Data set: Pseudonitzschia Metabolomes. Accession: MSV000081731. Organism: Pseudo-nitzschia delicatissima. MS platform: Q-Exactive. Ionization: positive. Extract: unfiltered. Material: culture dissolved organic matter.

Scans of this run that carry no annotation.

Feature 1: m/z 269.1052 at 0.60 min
ProductMz | height
80.948 | 0.089
82.945 | 0.076
115.037 | 0.099
164.931 | 0.090
176.993 | 1.000
195.003 | 0.240
251.029 | 0.054

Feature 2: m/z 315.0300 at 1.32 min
ProductMz | height
137.070 | 0.026
151.050 | 0.245
151.062 | 0.164
165.066 | 0.086
183.077 | 0.123
199.022 | 0.030
227.017 | 0.595
251.055 | 0.036
273.022 | 0.140
315.032 | 1.000

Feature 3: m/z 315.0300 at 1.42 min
ProductMz | height
151.050 | 0.046
151.062 | 0.140
157.011 | 0.033
165.067 | 0.073
183.077 | 0.115
199.022 | 0.042
227.017 | 0.696
273.022 | 0.145
315.032 | 1.000

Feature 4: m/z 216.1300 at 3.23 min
ProductMz | height
117.057 | 0.351
118.041 | 0.053
139.076 | 0.060
169.076 | 0.061
170.080 | 0.656
170.963 | 0.038
198.958 | 0.040
216.129 | 1.000

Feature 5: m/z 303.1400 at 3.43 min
ProductMz | height
140.017 | 0.151
172.043 | 0.110
200.038 | 0.276
217.105 | 0.293
228.033 | 0.058
243.044 | 0.070
245.100 | 0.108
257.060 | 0.032
285.088 | 0.030
303.140 | 1.000

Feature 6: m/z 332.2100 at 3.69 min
ProductMz | height
99.044 | 0.603
121.101 | 0.514
123.081 | 0.830
127.075 | 0.717
165.091 | 0.602
169.087 | 0.571
173.096 | 0.535
205.087 | 0.809
297.098 | 1.000
297.131 | 0.558

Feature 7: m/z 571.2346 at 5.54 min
ProductMz | height
89.042 | 0.889
125.000 | 0.736
135.117 | 0.082
187.019 | 1.000
311.187 | 0.080
445.171 | 0.049
527.349 | 0.091

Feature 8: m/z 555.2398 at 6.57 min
ProductMz | height
89.042 | 0.840
125.000 | 0.705
137.060 | 0.135
187.019 | 1.000
277.180 | 0.106
295.190 | 0.069
351.218 | 0.099
555.238 | 0.080

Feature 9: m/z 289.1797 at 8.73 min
ProductMz | height
107.086 | 0.347
109.065 | 0.323
121.101 | 0.466
135.081 | 0.403
151.076 | 0.442
171.117 | 0.322
173.096 | 0.367
229.159 | 0.438
271.169 | 0.561
289.178 | 1.000

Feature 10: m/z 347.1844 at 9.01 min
ProductMz | height
81.070 | 0.271
121.101 | 0.268
131.086 | 0.283
137.060 | 0.268
149.096 | 0.391
279.174 | 0.386
287.126 | 0.496
297.185 | 0.559
329.212 | 0.331
347.184 | 1.000

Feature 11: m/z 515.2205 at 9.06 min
ProductMz | height
89.042 | 1.000
146.982 | 0.180
226.181 | 0.155
307.226 | 0.041
453.201 | 0.073

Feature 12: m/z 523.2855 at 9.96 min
ProductMz | height
89.042 | 0.752
125.000 | 0.802
187.019 | 1.000
337.274 | 0.124

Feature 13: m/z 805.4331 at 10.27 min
ProductMz | height
81.070 | 0.044
89.042 | 0.836
125.000 | 0.710
135.117 | 0.047
184.074 | 0.114
187.019 | 1.000
293.175 | 0.065
601.411 | 0.048
805.432 | 0.055

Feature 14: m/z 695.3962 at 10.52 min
ProductMz | height
89.042 | 0.753
125.000 | 0.667
135.117 | 0.058
187.019 | 1.000
509.385 | 0.075
695.403 | 0.066

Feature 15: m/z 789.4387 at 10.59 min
ProductMz | height
89.042 | 0.821
125.000 | 0.673
137.060 | 0.108
187.019 | 1.000
277.180 | 0.070
295.190 | 0.042
585.416 | 0.093
789.441 | 0.062

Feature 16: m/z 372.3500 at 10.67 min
ProductMz | height
283.263 | 1.000
331.188 | 0.109
372.348 | 0.271

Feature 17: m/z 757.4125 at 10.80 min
ProductMz | height
89.042 | 0.797
125.000 | 0.715
135.117 | 0.056
184.074 | 0.041
187.019 | 1.000
571.401 | 0.058

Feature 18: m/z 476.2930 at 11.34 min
ProductMz | height
291.078 | 0.239
347.142 | 0.327
403.204 | 1.000
459.266 | 0.467

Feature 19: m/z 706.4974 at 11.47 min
ProductMz | height
311.259 | 0.074
383.140 | 0.271
439.203 | 0.476
495.267 | 1.000
551.329 | 0.571
607.392 | 0.782
663.454 | 0.452

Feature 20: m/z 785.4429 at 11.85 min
ProductMz | height
469.278 | 0.115
489.247 | 0.187
717.456 | 1.000

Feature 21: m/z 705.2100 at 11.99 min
ProductMz | height
91.057 | 1.000
285.009 | 0.321
299.059 | 0.310
300.060 | 0.302
355.071 | 0.310
356.071 | 0.455
357.068 | 0.448
358.069 | 0.428
360.030 | 0.391
361.027 | 0.402

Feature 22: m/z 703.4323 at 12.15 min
ProductMz | height
205.085 | 0.045
226.952 | 0.151
311.259 | 0.112
357.204 | 0.595
515.334 | 0.219
529.346 | 0.095
667.456 | 1.000
703.430 | 0.752

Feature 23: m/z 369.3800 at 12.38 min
ProductMz | height
324.326 | 1.000
369.384 | 0.589

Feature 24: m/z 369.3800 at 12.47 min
ProductMz | height
324.326 | 1.000
369.384 | 0.601

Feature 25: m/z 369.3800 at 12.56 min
ProductMz | height
324.327 | 1.000
369.384 | 0.532

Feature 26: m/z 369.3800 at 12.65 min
ProductMz | height
324.327 | 1.000
369.384 | 0.645

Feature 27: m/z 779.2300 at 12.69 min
ProductMz | height
91.057 | 1.000
184.074 | 0.892
287.008 | 0.177
299.062 | 0.454
300.061 | 0.415
301.060 | 0.173
356.072 | 0.467
357.067 | 0.471
358.071 | 0.188
361.028 | 0.418

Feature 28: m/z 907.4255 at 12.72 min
ProductMz | height
270.986 | 0.231
286.982 | 0.042
311.260 | 0.162
312.261 | 0.076
329.028 | 0.349
575.191 | 0.311
605.201 | 0.141
629.236 | 0.189
839.492 | 0.071
907.427 | 1.000

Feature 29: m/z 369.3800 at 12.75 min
ProductMz | height
324.326 | 1.000
369.384 | 0.572

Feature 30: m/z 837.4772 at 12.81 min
ProductMz | height
198.965 | 0.026
270.986 | 0.122
288.998 | 0.028
299.197 | 0.025
301.211 | 0.026
329.028 | 0.169
581.238 | 0.212
583.254 | 0.380
756.197 | 0.018
837.479 | 1.000
